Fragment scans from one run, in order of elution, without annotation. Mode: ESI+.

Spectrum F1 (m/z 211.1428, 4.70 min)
mz,intensity
211.1413,100
202.0684,4
190.0000,6
186.9829,4
185.1481,5
183.1434,18
178.0592,5
177.0443,6
154.0703,22
152.0670,5
150.8948,4
149.0107,5
138.1261,5
114.0909,7
98.9834,6
98.0580,9
86.0961,18
84.9587,7

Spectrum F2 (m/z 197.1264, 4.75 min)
mz,intensity
197.1280,100
182.0775,6
178.9524,6
177.9832,7
174.9776,6
174.9517,6
173.0106,5
172.0397,10
155.9702,9
154.0754,8
152.1187,6
145.0637,6
143.9964,5
141.1385,5
137.1057,6
137.0715,6
124.1097,14
113.9593,7
109.1005,9
98.9863,13
98.0633,16
91.0572,6

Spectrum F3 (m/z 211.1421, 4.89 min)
mz,intensity
211.1417,100
209.1322,5
202.9456,5
183.1468,8
138.1257,9
130.9957,8
125.9886,4
114.0904,8
98.0565,5
86.0933,16

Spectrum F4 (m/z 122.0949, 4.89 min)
mz,intensity
122.0961,48
106.0808,13
105.0670,100
103.0532,7
99.9479,5
79.0523,9

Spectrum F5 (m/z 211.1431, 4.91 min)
mz,intensity
211.1406,100
183.1524,4
173.2168,9
165.1437,3
165.0710,3
155.1515,4
154.9546,3
154.0721,4
138.1187,5
116.9902,5
98.0617,18
86.0947,10
81.0437,6

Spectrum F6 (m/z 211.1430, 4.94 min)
mz,intensity
201.0091,26
191.9659,22
183.9798,25
169.0888,21
168.9868,43
164.0175,42
154.0768,22
140.1417,32
138.1265,100
125.0659,22
97.0665,26
86.0944,49

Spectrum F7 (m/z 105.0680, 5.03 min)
mz,intensity
105.0688,100
98.1369,12
79.0509,13

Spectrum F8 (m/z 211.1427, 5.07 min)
mz,intensity
211.1411,100
207.9663,6
196.1541,5
183.1452,16
167.1510,4
157.0841,5
155.1506,9
154.0769,5
152.0653,5
143.9950,7
138.1250,11
132.9595,5
130.8893,6
114.0873,5
112.9115,6
99.0626,5
98.0583,8
87.0975,6

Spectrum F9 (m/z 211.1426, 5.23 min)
mz,intensity
211.1414,100
192.0965,8
185.1671,7
184.9581,5
167.1414,4
154.0735,11
148.1100,6
126.9883,9
110.9748,5
107.9341,5
100.0739,7
98.0628,7
86.0906,10
86.0617,9

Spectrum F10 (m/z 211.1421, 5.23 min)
mz,intensity
211.1401,100
197.9367,8
195.1219,5
194.1155,6
183.1445,10
155.1464,4
140.1390,5
139.1219,10
127.0039,7
115.0519,6
114.0908,4
113.0998,7
98.0622,5
86.0934,8
84.9509,6

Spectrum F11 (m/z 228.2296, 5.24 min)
mz,intensity
228.2309,100
213.1296,6
188.9670,10
184.9169,7
181.0981,34
175.0254,10
173.1914,12
171.0101,5
163.9626,9
147.1167,14
114.0889,9
97.0614,9
87.0515,19
82.0639,12

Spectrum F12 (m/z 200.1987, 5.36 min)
mz,intensity
200.1984,100
196.9952,5
181.1243,7
181.0532,4
178.9556,4
177.9879,3
177.0755,8
174.0442,6
167.9885,6
156.0985,5
153.9771,7
145.0154,6
140.0026,5
132.9672,6
128.9784,7
117.9541,11
99.9804,7
98.0914,8
97.0943,5
87.0664,7
83.0868,4

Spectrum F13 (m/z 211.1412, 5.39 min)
mz,intensity
211.1413,100
196.1177,5
188.9772,5
187.0682,3
183.1477,15
180.0782,5
166.1134,5
155.0701,4
154.0748,10
143.9953,5
130.9274,3
99.0705,7
98.0596,9
86.0597,4

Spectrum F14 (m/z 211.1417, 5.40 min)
mz,intensity
211.1404,100
207.0513,6
198.1236,6
183.1472,22
178.0252,9
174.0253,10
155.1491,3
154.0968,9
151.9581,7
148.0666,8
140.1401,6
138.1289,10
115.0890,5
98.0586,9
97.1045,10
86.0938,45
84.9554,4

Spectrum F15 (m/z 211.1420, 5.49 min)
mz,intensity
211.1438,100
202.0157,6
183.1454,6
178.0734,6
171.1117,7
167.1500,5
162.0189,10
158.9941,6
158.9220,4
155.1532,7
155.0789,7
143.9964,8
138.1316,12
131.9265,13
126.1283,11
111.0790,9
98.9749,5
98.0546,7
86.0975,12
84.9590,6
76.9262,6
74.9277,6

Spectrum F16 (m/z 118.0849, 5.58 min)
mz,intensity
118.0842,100
106.0344,10
104.9374,7
102.9451,5
100.0762,7
94.9462,9

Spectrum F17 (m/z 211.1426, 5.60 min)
mz,intensity
211.1407,100
202.8397,6
195.8212,4
195.0683,4
194.1171,5
183.1453,3
182.1370,6
154.0717,11
153.9330,3
139.1342,4
138.1272,5
125.9862,5
114.0889,7
86.0942,17

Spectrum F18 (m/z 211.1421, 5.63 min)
mz,intensity
211.1411,100
209.1243,6
183.1453,22
180.9984,6
178.0336,7
169.0766,6
156.9706,6
154.0640,3
148.0775,8
141.0188,5
138.1254,15
121.9995,8
114.0850,4
113.0685,6
98.0588,22
86.0940,4
83.0534,7

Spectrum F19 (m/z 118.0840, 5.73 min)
mz,intensity
118.0862,100
112.9551,10
93.9427,13
75.9488,10

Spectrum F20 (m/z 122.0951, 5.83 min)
mz,intensity
122.0959,4
111.9628,9
106.0632,6
105.0699,100
92.0535,11

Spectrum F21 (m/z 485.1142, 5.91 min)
mz,intensity
485.1122,100
461.0068,3
427.2769,4
379.0032,5
365.0620,4
356.8385,3
345.1400,2
343.1411,6
303.1342,3
293.2202,4
283.1545,3
249.9939,3
236.9501,6
230.8632,2
227.0352,8
227.0100,3
219.0101,4
215.9045,4
208.1706,3
208.0337,6
171.0242,4
146.9533,5

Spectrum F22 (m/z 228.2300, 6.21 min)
mz,intensity
228.2319,100
205.1308,9
199.1192,5
186.0056,5
185.9753,7
185.1996,13
181.1134,11
173.9766,11
145.9529,10
142.0500,8
141.9831,5
128.0520,7
116.9384,9
115.9580,16
114.0876,9
113.0226,10
86.0756,9
83.0837,7

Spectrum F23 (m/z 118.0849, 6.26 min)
mz,intensity
118.0847,100
94.9413,16
76.9315,4

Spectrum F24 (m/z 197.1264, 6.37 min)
mz,intensity
197.1275,100
186.9868,9
179.1112,4
172.9795,5
169.1328,15
164.9422,7
154.0674,14
141.1362,10
139.9881,8
139.0574,10
137.0947,6
126.9654,8
125.9611,7
115.9517,3
115.9372,4
110.0697,6
109.0630,8
101.0773,8

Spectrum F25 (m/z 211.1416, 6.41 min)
mz,intensity
211.1407,100
193.0974,5
189.9161,4
184.1635,5
166.1144,4
155.1552,13
149.1061,6
149.0738,6
130.0393,4
127.0795,5
99.0888,5
98.0576,16
87.0976,6
86.0943,31
84.0785,5

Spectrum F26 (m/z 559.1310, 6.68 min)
mz,intensity
559.1353,100
543.0251,3
517.1011,4
384.7319,5
377.8526,5
358.0522,5
357.0600,4
350.7737,4
301.2104,6
300.0576,7
300.0307,5
292.1720,6
283.0506,4
249.9916,7
249.9170,6
226.0675,4
224.0628,4
208.0365,4
192.9738,4
137.1034,4
115.0340,5
90.9770,6

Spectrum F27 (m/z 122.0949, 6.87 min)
mz,intensity
122.0915,32
105.2083,15
105.0692,100

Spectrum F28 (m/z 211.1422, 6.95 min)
mz,intensity
211.1408,100
194.0727,8
193.1604,9
167.0602,6
155.1035,7
154.1321,6
98.0574,17
86.0980,15

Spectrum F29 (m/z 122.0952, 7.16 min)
mz,intensity
122.0932,7
109.5124,14
106.2230,6
106.1551,7
105.0694,100
100.5070,24

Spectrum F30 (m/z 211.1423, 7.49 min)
mz,intensity
195.0716,69
193.1476,54
183.1472,100
179.9140,50
174.0052,38
154.0723,75
138.1338,54
133.0913,50
109.0982,58
86.0924,40

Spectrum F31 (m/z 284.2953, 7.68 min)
mz,intensity
281.8989,28
264.9978,28
263.8894,52
261.8988,100
251.9013,50
243.8685,28
239.8860,37
233.8994,65
232.8687,63
218.9137,39
211.8822,52
152.0562,46
135.0327,76
92.9459,37
86.1036,61
84.0790,76

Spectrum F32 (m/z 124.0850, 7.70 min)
mz,intensity
124.0856,100
115.9641,22
84.0517,11

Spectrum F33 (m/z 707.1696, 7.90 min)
mz,intensity
707.1671,100
564.5052,8
563.4985,10
447.2658,3
446.1264,5
445.1122,4
431.0833,4
373.1021,6
372.1064,4
356.0618,5
300.0564,4
299.0616,5
287.0048,5
285.0200,4
281.0479,4
268.9836,4
267.0149,4
223.0601,5
167.0553,3
151.0138,5
123.1185,4
82.9425,3

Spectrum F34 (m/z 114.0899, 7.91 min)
mz,intensity
114.0909,100
102.9409,5
100.0113,10
95.9958,8
92.9469,9
91.9643,9

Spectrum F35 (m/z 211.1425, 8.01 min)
mz,intensity
211.1416,100
198.9805,4
183.1456,6
154.0693,5
137.1055,5
135.1128,6
109.0667,8
86.0920,11

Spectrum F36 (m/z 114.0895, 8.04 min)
mz,intensity
114.0902,100
100.0059,8
99.0029,12
96.0446,12
89.9962,9

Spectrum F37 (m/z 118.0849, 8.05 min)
mz,intensity
118.0846,100
104.9370,5
94.9425,12
76.9319,5

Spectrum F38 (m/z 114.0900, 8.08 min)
mz,intensity
114.0906,100
90.9999,17
89.9995,10
87.0536,4
80.9894,11

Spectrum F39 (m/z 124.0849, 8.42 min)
mz,intensity
124.0858,100
115.9625,6
83.0600,7
78.0340,7
74.9372,8

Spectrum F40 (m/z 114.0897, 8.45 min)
mz,intensity
114.0899,100
99.1008,2
99.0072,15
91.0030,13
75.9469,3

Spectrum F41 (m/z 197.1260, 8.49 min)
mz,intensity
197.1265,100
180.0990,6
154.0731,7
150.0523,10
149.9679,6
140.0377,8
124.1058,5
100.0799,12
98.0936,6

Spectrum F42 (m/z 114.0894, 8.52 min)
mz,intensity
114.0894,100
99.0078,13
90.0409,5
90.0019,18
81.9935,7
74.9359,5

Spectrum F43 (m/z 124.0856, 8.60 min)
mz,intensity
124.0848,100
107.0571,6
83.0592,7

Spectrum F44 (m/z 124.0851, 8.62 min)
mz,intensity
124.0863,100
83.0575,4

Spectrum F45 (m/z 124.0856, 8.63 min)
mz,intensity
124.0845,100
115.9635,3
106.0687,17
102.9569,3

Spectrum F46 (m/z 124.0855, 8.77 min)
mz,intensity
124.0862,100
115.9622,6
107.0533,3
83.0573,7

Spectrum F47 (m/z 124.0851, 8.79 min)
mz,intensity
124.0848,100
80.0523,6

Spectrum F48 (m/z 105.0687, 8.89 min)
mz,intensity
105.0676,100
95.9510,13

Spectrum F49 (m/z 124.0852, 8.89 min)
mz,intensity
124.0862,100
115.9653,8
83.0512,5

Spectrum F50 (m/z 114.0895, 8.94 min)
mz,intensity
114.0904,100
100.0047,7
96.0799,8

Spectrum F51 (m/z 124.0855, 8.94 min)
mz,intensity
124.0865,100
115.9531,6
107.0647,4
106.0700,7
83.0579,4

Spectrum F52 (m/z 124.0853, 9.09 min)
mz,intensity
124.0847,100
119.9572,3
106.0724,5
84.0579,3
83.0586,8

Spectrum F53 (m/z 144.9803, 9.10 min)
mz,intensity
144.9818,24
133.9571,11
131.9587,18
123.9625,16
121.9645,100
116.9736,4

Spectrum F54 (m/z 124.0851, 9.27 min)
mz,intensity
124.0847,100
107.0633,3
83.0574,4

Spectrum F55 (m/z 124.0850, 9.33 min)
mz,intensity
124.0854,100
84.0392,5
83.0533,8

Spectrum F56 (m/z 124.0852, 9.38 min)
mz,intensity
124.0842,100
112.0377,3
83.0592,7

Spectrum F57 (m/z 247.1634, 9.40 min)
mz,intensity
247.1620,8
206.1432,13
204.0948,10
178.0068,6
146.0787,22
144.9622,9
139.9854,7
128.9632,9
127.0570,13
125.0917,9
124.0855,100
124.0691,21
120.0731,10
96.0852,11
80.9462,92
76.9314,5

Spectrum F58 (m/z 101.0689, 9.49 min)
mz,intensity
101.0688,100
100.0762,15

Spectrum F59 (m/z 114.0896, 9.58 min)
mz,intensity
114.0891,100
99.0065,7
81.9938,6

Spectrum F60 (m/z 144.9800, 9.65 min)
mz,intensity
144.9804,36
131.9608,51
123.9619,23
121.9647,100

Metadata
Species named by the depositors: Homo sapiens
Mass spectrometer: maXis
Material: culture supernatant
Extract: SPE, 100% methanol elution
Method: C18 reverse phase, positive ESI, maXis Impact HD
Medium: reinforced clostridial medium
Setting: anaerobic
Strain: Propionibacterium sp. 5 U 42FAA
Study: HMP cultures full set
MassIVE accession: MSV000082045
